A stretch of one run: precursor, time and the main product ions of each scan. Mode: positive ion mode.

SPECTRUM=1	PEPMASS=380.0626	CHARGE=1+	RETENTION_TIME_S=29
102.0120 / 5
113.0168 / 6
114.0247 / 4
138.0123 / 6
155.0386 / 75
156.0466 / 36
173.0493 / 11
176.0490 / 6
205.0214 / 100
206.0258 / 6
207.0171 / 6
END

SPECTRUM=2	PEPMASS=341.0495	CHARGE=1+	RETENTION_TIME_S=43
71.0607 / 43
72.0640 / 5
110.0714 / 2
155.0388 / 18
156.0419 / 3
157.0345 / 9
189.0266 / 50
190.0313 / 8
191.0224 / 100
192.0200 / 3
192.0265 / 14
193.0182 / 7
259.0794 / 11
260.0824 / 3
261.0751 / 22
262.0793 / 6
END

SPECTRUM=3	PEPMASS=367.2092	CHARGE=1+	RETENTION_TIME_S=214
67.0545 / 4
70.0653 / 3
81.0699 / 7
83.0856 / 4
85.0649 / 5
93.0698 / 7
95.0855 / 4
105.0698 / 4
107.0856 / 6
109.1011 / 4
119.0857 / 3
121.1012 / 3
126.0915 / 4
131.0856 / 3
133.1014 / 5
135.1167 / 3
157.1010 / 4
166.0862 / 4
184.1335 / 4
289.1542 / 4
349.1977 / 3
367.2089 / 100
END

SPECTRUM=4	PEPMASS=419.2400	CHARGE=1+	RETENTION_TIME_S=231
67.0545 / 10
81.0700 / 18
86.0964 / 9
93.0698 / 12
95.0855 / 15
105.0698 / 9
107.0854 / 9
109.1012 / 10
111.0803 / 8
119.0493 / 18
119.0856 / 8
121.1011 / 12
124.0394 / 12
130.0652 / 16
133.1013 / 12
135.1169 / 12
145.1013 / 15
147.1170 / 11
159.1166 / 9
161.1324 / 9
401.3046 / 16
419.2398 / 100
END

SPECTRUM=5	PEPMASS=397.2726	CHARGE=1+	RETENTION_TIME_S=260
69.0702 / 12
81.0700 / 51
85.0648 / 23
93.0699 / 13
95.0855 / 29
99.0804 / 27
105.0700 / 14
107.0855 / 19
109.1013 / 21
119.0857 / 17
121.1013 / 14
131.0858 / 11
133.1013 / 24
135.1171 / 14
145.1012 / 17
147.1169 / 16
159.1167 / 16
173.1325 / 11
201.1637 / 10
357.2786 / 13
381.3142 / 15
397.2713 / 100
END

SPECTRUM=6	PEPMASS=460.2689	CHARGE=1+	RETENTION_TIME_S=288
69.0337 / 3
81.0700 / 3
95.0854 / 2
107.0855 / 5
109.1012 / 3
119.0856 / 100
120.0889 / 9
129.0547 / 3
135.0806 / 23
136.0840 / 2
147.0652 / 2
149.0962 / 6
165.0910 / 27
281.1382 / 2
415.2106 / 3
END

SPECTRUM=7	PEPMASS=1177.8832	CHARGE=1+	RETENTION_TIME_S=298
81.0700 / 5
95.0855 / 3
135.1170 / 7
147.1168 / 4
149.1324 / 4
161.1324 / 5
175.1483 / 4
181.1225 / 3
189.1638 / 4
195.1383 / 5
215.1793 / 8
221.1534 / 5
229.1950 / 4
243.2104 / 5
247.1691 / 4
275.1999 / 4
321.2576 / 5
339.2680 / 14
340.2713 / 4
357.2785 / 100
358.2818 / 23
375.2890 / 4
END

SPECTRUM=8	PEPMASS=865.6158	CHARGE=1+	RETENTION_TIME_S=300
80.9479 / 46
82.9449 / 7
437.2635 / 7
473.2410 / 12
473.3232 / 100
474.2433 / 4
474.3265 / 28
475.2381 / 3
475.3315 / 3
END

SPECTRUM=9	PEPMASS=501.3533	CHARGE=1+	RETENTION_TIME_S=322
67.0544 / 3
81.0700 / 3
93.0699 / 3
95.0854 / 7
107.0855 / 4
109.1012 / 7
119.0858 / 4
121.1012 / 3
123.1169 / 3
175.1116 / 3
179.0681 / 4
244.8780 / 3
279.3399 / 3
285.7874 / 3
291.2322 / 4
292.2353 / 3
313.8965 / 3
337.2717 / 6
355.3331 / 3
385.2705 / 3
458.3511 / 3
501.3542 / 100
END

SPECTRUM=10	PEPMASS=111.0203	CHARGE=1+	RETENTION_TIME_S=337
56.9652 / 4
60.0448 / 3
69.0702 / 2
70.0654 / 5
72.9373 / 4
77.9989 / 9
78.9991 / 2
87.0041 / 100
88.0042 / 83
89.0020 / 33
90.9477 / 3
91.8884 / 3
93.0699 / 2
96.0093 / 8
97.0095 / 47
98.0073 / 16
105.0033 / 5
106.0147 / 3
END

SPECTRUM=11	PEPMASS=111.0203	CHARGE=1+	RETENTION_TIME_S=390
69.0450 / 3
70.0653 / 4
72.9373 / 2
77.9989 / 6
87.0040 / 37
88.0042 / 100
89.0019 / 42
96.0092 / 2
97.0095 / 46
98.0072 / 18
END

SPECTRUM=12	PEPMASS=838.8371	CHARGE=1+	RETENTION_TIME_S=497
90.9765 / 39
91.8892 / 20
122.9361 / 5
158.9640 / 48
226.9514 / 100
283.1129 / 6
307.0277 / 5
320.2892 / 6
325.3481 / 5
348.2640 / 5
352.7547 / 5
362.9261 / 11
380.9040 / 5
385.8225 / 5
397.7386 / 5
483.5821 / 5
541.0784 / 5
618.2851 / 7
655.5862 / 5
708.6862 / 6
760.4947 / 5
821.1995 / 5
END

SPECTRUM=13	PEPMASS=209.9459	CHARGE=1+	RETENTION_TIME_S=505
64.0161 / 14
80.9480 / 22
84.9597 / 65
85.9631 / 10
86.9557 / 7
88.9526 / 9
117.9596 / 43
118.0350 / 12
119.9571 / 11
125.9864 / 12
126.9897 / 7
128.0193 / 21
135.9704 / 9
143.9971 / 13
145.0004 / 7
146.0299 / 100
147.0249 / 10
147.0309 / 12
151.0388 / 5
164.0404 / 13
167.9861 / 5
192.1016 / 6
END

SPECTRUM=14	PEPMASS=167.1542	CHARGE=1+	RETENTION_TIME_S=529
84.9597 / 100
102.9702 / 16
120.9809 / 4
125.9864 / 4
128.0194 / 2
143.9969 / 5
146.0300 / 3
167.1543 / 14
END

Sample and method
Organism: Homo sapiens
MS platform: Q Exactive
Clinical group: schizophrenia
Material: stool
Method: positive mode, Q Exactive
Study: Schizophrenia and aging study
Repository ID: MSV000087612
